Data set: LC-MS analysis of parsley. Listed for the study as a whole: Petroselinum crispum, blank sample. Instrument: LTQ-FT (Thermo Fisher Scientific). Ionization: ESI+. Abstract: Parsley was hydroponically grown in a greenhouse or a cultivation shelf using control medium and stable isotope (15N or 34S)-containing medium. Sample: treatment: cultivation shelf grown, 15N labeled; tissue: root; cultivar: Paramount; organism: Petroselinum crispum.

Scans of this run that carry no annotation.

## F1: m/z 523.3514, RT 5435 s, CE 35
184.157 | 4
185.047 | 100
505.431 | 69

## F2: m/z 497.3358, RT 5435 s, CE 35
185.057 | 37
478.868 | 9
479.490 | 100

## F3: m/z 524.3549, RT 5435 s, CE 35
185.011 | 100
186.063 | 7
505.497 | 52
506.433 | 26

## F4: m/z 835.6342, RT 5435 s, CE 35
419.389 | 11
497.432 | 100

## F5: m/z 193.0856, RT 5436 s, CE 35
106.992 | 5
135.003 | 28
148.014 | 2
163.011 | 58
165.003 | 100

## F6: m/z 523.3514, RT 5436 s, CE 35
185.007 | 100
505.417 | 73

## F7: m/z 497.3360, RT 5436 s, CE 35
185.055 | 32
479.443 | 100

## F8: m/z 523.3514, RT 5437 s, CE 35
185.071 | 100
186.065 | 5
505.515 | 66
506.531 | 21

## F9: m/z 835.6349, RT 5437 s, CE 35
419.363 | 11
497.421 | 100

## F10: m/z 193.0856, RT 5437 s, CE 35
107.060 | 6
134.993 | 25
148.012 | 2
163.024 | 59
164.983 | 100

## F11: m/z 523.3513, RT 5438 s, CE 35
184.180 | 4
185.061 | 100
505.425 | 72

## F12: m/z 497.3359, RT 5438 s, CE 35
185.144 | 33
478.819 | 7
479.480 | 100

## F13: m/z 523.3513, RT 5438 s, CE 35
185.045 | 100
186.139 | 5
505.450 | 69
506.482 | 23

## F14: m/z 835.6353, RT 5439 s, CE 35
419.411 | 11
496.546 | 6
497.520 | 100

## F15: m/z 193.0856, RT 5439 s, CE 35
106.962 | 6
133.058 | 2
134.996 | 29
163.107 | 59
164.994 | 100

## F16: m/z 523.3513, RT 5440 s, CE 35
184.313 | 6
185.034 | 100
505.435 | 78

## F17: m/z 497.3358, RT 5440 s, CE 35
184.994 | 31
479.410 | 100

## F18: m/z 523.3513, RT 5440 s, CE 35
185.054 | 100
186.061 | 9
505.493 | 56
506.495 | 29

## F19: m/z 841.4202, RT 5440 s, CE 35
489.471 | 5
499.559 | 4
517.440 | 2
531.483 | 39
565.580 | 3
607.325 | 5
678.856 | 12
679.541 | 73
692.595 | 4
693.529 | 31
710.644 | 16
711.461 | 100
765.503 | 31
779.523 | 6
797.018 | 2
797.713 | 3
799.728 | 2
809.519 | 5
822.497 | 3
823.486 | 12

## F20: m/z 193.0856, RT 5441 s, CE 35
107.001 | 6
135.086 | 26
162.989 | 56
164.997 | 100

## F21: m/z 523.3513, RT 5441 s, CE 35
184.135 | 5
185.068 | 100
504.798 | 6
505.562 | 63

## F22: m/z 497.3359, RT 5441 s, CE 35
185.052 | 30
479.470 | 100

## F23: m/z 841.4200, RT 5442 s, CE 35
311.126 | 2
489.526 | 5
499.486 | 4
503.487 | 2
531.483 | 42
565.582 | 3
607.437 | 4
651.442 | 2
679.008 | 21
679.637 | 57
692.756 | 4
693.598 | 27
710.493 | 12
711.487 | 100
764.714 | 4
765.599 | 32
779.665 | 8
797.580 | 5
799.565 | 2
809.550 | 7
822.754 | 5
823.654 | 9

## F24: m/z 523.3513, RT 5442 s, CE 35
185.047 | 100
186.091 | 4
505.522 | 71
506.470 | 17

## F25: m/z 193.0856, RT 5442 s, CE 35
106.928 | 6
135.006 | 31
163.031 | 59
164.981 | 100

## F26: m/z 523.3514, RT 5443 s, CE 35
185.085 | 100
505.432 | 77

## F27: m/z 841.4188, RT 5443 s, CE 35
489.433 | 5
499.528 | 4
517.399 | 2
531.429 | 40
565.615 | 2
607.542 | 5
678.784 | 12
679.565 | 70
693.430 | 34
710.622 | 18
711.521 | 100
764.729 | 5
765.586 | 28
779.605 | 7
797.598 | 5
809.556 | 8
822.512 | 2
823.530 | 10

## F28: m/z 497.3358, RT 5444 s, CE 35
185.048 | 33
479.476 | 100

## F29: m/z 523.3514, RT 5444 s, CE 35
185.039 | 100
186.055 | 7
505.472 | 64
506.441 | 23

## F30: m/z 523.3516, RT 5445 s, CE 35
185.076 | 100
505.428 | 77
